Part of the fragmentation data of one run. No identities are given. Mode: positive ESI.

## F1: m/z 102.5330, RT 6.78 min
56.9655 (100); 79.0184 (34); 88.0235 (21); 70.0131 (9)

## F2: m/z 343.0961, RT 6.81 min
297.0640 (100); 253.0742 (77); 279.0534 (60); 56.9655 (59); 149.0484 (38); 271.0844 (29)
197.0119 (29); 302.0695 (26); 320.0802 (24); 105.0336 (18); 131.0379 (17); 276.0908 (15)
147.0327 (13); 163.0753 (12); 235.0630 (12); 129.0222 (11); 172.0636 (8); 294.1019 (8)
167.0590 (8); 181.0171 (7); 220.0274 (6); 179.0016 (5); 215.0226 (5); 261.0446 (5)
315.0751 (5); 343.0970 (5)

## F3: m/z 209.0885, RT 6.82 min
84.9601 (100); 143.9968 (21); 102.9704 (17); 85.9636 (17); 125.9864 (15); 56.9655 (9)
144.9998 (8)

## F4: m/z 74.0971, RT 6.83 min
74.0969 (100); 56.0502 (14); 57.0342 (8); 72.0166 (1)

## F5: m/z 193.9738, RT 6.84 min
135.0440 (100); 58.0658 (26); 107.0493 (19)

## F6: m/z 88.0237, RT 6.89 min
70.0657 (100); 71.0132 (12); 88.0223 (7); 60.0450 (7); 54.9097 (6)

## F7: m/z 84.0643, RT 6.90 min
56.0502 (100); 67.0549 (5); 71.9930 (5)

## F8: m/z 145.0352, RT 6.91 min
122.0193 (100); 121.9662 (52); 145.0351 (31); 62.9297 (21); 97.0080 (13); 103.9557 (6)
78.9975 (6); 84.9602 (5); 60.9871 (4)

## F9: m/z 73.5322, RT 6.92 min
56.0501 (100); 57.0343 (27); 54.7960 (13); 61.7900 (13); 64.9209 (12); 60.9089 (11)

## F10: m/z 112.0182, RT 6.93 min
89.0023 (100); 98.0077 (48); 77.0133 (34); 56.9656 (16); 68.0081 (14); 100.0291 (11)
61.0401 (8); 95.0246 (7); 112.0177 (7)

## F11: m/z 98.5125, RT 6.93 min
56.9655 (100); 57.0455 (5)

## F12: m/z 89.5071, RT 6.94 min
72.0813 (100); 61.0292 (14); 72.0450 (13)

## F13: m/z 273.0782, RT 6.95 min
273.0775 (100); 259.0800 (21); 198.0625 (20); 236.0786 (10); 235.0700 (9); 84.9602 (6)
250.0750 (6); 244.0737 (4); 212.0591 (4); 249.0673 (3); 223.0699 (3); 227.0715 (2)
184.0650 (2); 189.0578 (2); 90.9768 (2); 94.0416 (2); 203.9346 (2); 183.0570 (2)
214.0654 (2); 226.0632 (2); 212.9398 (2); 65.0392 (1); 197.0539 (1); 217.9303 (1)
258.0712 (1); 245.0825 (1); 243.0678 (1); 107.0492 (1); 128.9820 (1); 63.0490 (1)

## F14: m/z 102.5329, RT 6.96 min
56.9655 (100); 79.0184 (36); 88.0237 (14); 70.0131 (13)

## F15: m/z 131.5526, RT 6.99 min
86.0968 (100); 122.0193 (58); 99.0036 (28); 97.0082 (8)

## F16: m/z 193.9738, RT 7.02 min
135.0440 (100); 58.0658 (24); 107.0493 (18)

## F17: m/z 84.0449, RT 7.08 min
84.0448 (100); 56.0502 (20)

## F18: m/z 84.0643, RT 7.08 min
56.0502 (100); 67.0544 (6); 72.9624 (6); 63.9945 (6)

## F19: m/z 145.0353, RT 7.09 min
122.0193 (100); 121.9662 (77); 62.9298 (36); 145.0350 (25); 97.0079 (11); 103.9559 (9)
78.9975 (8); 60.9873 (6); 84.9603 (6)

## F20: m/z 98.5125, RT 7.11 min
56.9655 (100); 57.0454 (8)

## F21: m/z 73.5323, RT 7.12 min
56.0503 (100); 70.0091 (83); 57.0342 (19); 65.4111 (14); 67.2130 (13)

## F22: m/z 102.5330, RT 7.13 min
56.9655 (100); 79.0184 (35); 88.0236 (17); 70.0132 (6)

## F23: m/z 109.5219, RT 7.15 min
87.0044 (100); 77.9992 (13); 96.0096 (12); 72.9375 (5); 98.0140 (4)

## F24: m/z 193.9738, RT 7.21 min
135.0440 (100); 58.0658 (23); 107.0493 (19)

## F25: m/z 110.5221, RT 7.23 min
87.0045 (100); 88.0047 (26); 77.9993 (15); 96.0097 (11); 97.0099 (10); 99.0139 (7)
72.9376 (6); 56.9654 (6); 88.0236 (6); 69.0453 (5); 90.9480 (5)

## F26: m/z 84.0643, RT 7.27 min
56.0502 (100)

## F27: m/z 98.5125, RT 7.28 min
56.9655 (100); 57.0454 (10); 70.9743 (4); 70.9706 (4)

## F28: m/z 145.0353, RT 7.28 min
121.9662 (100); 122.0193 (90); 62.9297 (47); 145.0352 (21); 103.9558 (13); 97.0079 (11)
70.9875 (5)

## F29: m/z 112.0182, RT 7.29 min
89.0023 (100); 98.0075 (61); 56.9656 (12); 68.0081 (11); 77.0132 (11); 112.0179 (10)
95.0249 (8); 88.0049 (8); 100.0118 (6); 63.0799 (5)

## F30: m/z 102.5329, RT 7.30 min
56.9655 (100); 79.0184 (44); 88.0235 (23); 70.0132 (16)

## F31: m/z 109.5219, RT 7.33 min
87.0044 (100); 77.9992 (13); 96.0096 (12)

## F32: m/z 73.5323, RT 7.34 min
56.0503 (100); 57.0342 (59); 54.4076 (14)

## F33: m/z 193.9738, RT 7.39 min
135.0440 (100); 58.0658 (28); 107.0493 (20)

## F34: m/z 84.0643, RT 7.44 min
56.0502 (100)

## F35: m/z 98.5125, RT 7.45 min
56.9655 (100); 57.0455 (13); 70.0657 (4)

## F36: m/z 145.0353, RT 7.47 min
121.9662 (100); 122.0193 (52); 62.9297 (44); 103.9558 (14); 145.0353 (13); 97.0080 (7)
84.9600 (4)

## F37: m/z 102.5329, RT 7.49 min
56.9655 (100); 79.0184 (41); 88.0236 (18); 70.0130 (14)

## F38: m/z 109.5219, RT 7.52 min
87.0044 (100); 77.9992 (14); 96.0096 (11); 69.0453 (5); 86.0069 (4)

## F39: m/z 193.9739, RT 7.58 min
135.0440 (100); 58.0658 (30); 107.0494 (18)

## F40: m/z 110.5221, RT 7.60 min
87.0045 (100); 88.0046 (39); 97.0098 (19); 77.9992 (13); 96.0097 (12); 72.9377 (8)
99.0137 (8); 69.0453 (7); 56.9656 (5)

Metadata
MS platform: Q Exactive Plus
Study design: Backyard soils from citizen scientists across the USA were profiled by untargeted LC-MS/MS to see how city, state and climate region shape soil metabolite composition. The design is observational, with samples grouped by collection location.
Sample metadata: setting: city: Binger; state: OK; material: backyard soil; extract: methanol/dichloromethane/ethyl acetate/acetonitrile 1:1:1:1; method: C18 reverse phase, positive mode, Q Exactive Plus
Project: Universtiy of Oklahoma USA soils 2019
Repository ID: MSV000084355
